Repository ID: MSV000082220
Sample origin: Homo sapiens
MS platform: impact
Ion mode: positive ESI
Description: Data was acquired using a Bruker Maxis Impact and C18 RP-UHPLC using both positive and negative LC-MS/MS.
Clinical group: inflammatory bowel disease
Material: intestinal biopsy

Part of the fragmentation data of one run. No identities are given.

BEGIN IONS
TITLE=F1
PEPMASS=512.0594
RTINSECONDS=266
89.0606 999
133.0857 931
102.0675 379
177.1119 369
124.0816 292
73.0299 253
146.0928 185
87.0436 170
80.0550 160
144.0771 145
137.0648 117
174.0734 114
196.0847 105
139.0516 104
221.1353 104
166.0897 98
152.0584 93
178.1168 85
58.0431 84
481.2623 73
90.0640 73
155.0961 63
END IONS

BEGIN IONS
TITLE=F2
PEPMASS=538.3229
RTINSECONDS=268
133.0856 999
89.0599 627
177.1113 431
102.0671 372
124.0802 331
144.0774 251
146.0929 164
166.0920 137
80.0561 137
221.1401 132
73.0293 128
137.0628 127
481.2590 110
134.0901 104
87.0425 93
174.0720 91
525.2845 88
178.1139 87
393.2088 79
349.1810 66
437.2363 61
196.0838 60
END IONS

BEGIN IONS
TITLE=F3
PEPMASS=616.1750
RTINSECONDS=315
616.1761 999
557.1628 313
540.0054 198
558.1650 113
477.9914 108
614.1806 94
558.0170 86
475.9947 61
455.9836 60
393.9696 53
89.0602 44
331.9448 37
125.9917 31
415.9713 30
133.0876 29
559.1684 28
290.9272 26
END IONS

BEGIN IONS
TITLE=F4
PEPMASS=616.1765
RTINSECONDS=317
616.1775 999
557.1643 414
558.1665 139
540.0049 122
614.1808 86
558.0159 50
477.9888 49
559.1677 36
455.9885 34
475.9922 32
413.9790 27
498.1538 26
393.9674 25
555.1667 24
331.9514 22
415.9753 20
351.9615 18
556.1640 17
289.9474 16
353.9520 16
329.9594 15
543.1512 13
END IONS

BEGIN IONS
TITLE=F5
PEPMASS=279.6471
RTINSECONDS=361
184.0733 999
136.9310 513
112.9936 339
198.9661 301
154.9411 288
104.1060 278
180.9563 246
192.9569 212
172.9537 210
131.0021 200
124.9987 188
118.9200 173
162.9477 165
166.0612 156
210.9676 147
86.0960 119
190.9613 117
228.9786 94
216.9805 90
178.9432 84
130.0246 74
139.0270 74
END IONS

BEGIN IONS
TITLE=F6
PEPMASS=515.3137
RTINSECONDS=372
459.2473 999
104.1071 547
146.9815 199
313.2740 153
478.3251 136
460.2518 135
86.0975 94
184.0723 86
515.3087 67
240.0982 56
479.3321 56
485.7789 53
180.9548 40
212.0529 39
198.9671 35
END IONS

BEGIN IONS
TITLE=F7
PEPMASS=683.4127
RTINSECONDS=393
683.4076 999
133.0845 78
680.9025 61
680.3995 57
247.2073 56
291.2322 54
144.0774 48
166.0895 39
177.1110 36
165.0878 34
681.3978 31
451.2271 29
89.0606 28
121.0644 28
407.2027 23
147.0781 17
221.1391 16
495.2516 16
622.0152 14
124.0825 13
617.8776 12
155.0976 12
END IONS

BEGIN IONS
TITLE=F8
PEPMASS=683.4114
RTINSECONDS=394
683.4066 999
144.0791 87
680.3899 77
680.9049 76
133.0852 66
247.2034 55
681.4148 51
124.0803 43
291.2296 43
177.1122 43
495.2549 42
451.2356 39
221.1348 39
146.0932 36
102.0677 33
166.0905 32
407.1998 31
END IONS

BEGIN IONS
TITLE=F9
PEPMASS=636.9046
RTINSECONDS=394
133.0847 999
247.2074 905
89.0599 724
144.0760 522
121.0654 491
407.2003 383
452.2255 313
177.1113 310
291.2295 296
119.0466 265
146.0943 265
END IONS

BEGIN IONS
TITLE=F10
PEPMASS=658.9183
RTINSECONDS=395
247.2060 999
89.0601 961
622.0384 666
133.0837 609
102.0667 572
166.0879 521
495.2592 490
END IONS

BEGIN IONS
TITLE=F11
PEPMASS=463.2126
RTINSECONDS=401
186.9679 999
150.9489 474
168.9551 465
224.9806 342
204.9772 280
242.9948 274
154.9458 240
136.9280 217
END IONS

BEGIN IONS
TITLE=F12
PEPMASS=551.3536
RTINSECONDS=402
551.3548 999
184.0742 132
463.2199 69
449.1938 53
367.3194 34
186.9668 23
150.9440 22
425.2164 22
END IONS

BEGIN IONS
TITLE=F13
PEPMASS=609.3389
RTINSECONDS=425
609.3388 999
609.2559 18
END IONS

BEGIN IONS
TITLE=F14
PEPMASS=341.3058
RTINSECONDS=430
251.0947 999
223.0625 605
198.0196 551
183.0351 490
END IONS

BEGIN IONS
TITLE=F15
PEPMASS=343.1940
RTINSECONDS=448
343.1936 999
128.9886 30
211.0644 27
165.0218 26
151.0088 24
183.0343 23
201.0420 21
241.0709 21
104.9997 20
153.0232 19
187.0243 19
223.0657 19
110.9751 18
233.0847 17
205.0587 17
263.0934 17
71.9504 17
171.0334 16
177.0265 16
247.1323 15
341.1731 15
END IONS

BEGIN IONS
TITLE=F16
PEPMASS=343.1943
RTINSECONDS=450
343.1939 999
337.2053 52
319.1959 41
110.9767 39
321.2227 38
END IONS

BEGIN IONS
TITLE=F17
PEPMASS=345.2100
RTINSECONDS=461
345.2104 999
265.1129 38
END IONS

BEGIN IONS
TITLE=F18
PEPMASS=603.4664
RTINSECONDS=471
339.2200 999
321.2085 328
357.2321 242
340.2230 180
322.2124 91
358.2367 48
341.2300 30
END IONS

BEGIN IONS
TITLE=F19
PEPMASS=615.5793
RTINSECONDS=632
615.5794 999
615.6622 27
END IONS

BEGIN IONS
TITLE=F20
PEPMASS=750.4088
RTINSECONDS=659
709.3784 999
711.3806 454
710.3829 446
712.3857 137
216.9253 33
713.3807 32
END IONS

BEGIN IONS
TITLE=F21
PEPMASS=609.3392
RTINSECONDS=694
609.3402 999
607.3168 53
END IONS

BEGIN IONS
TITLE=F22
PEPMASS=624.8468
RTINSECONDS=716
622.0288 999
623.0297 187
540.0033 150
558.0189 55
477.9866 52
158.9625 37
216.9212 37
226.9506 37
END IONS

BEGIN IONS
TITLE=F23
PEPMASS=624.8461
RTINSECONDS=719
622.0273 999
623.0298 186
540.0042 117
477.9899 46
216.9230 44
558.0164 44
455.9872 33
226.9508 32
END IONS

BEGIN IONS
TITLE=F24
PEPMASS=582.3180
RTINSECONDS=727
582.3226 999
579.6718 86
158.9644 64
216.9199 61
184.8867 48
537.6146 43
580.3140 43
579.3482 42
END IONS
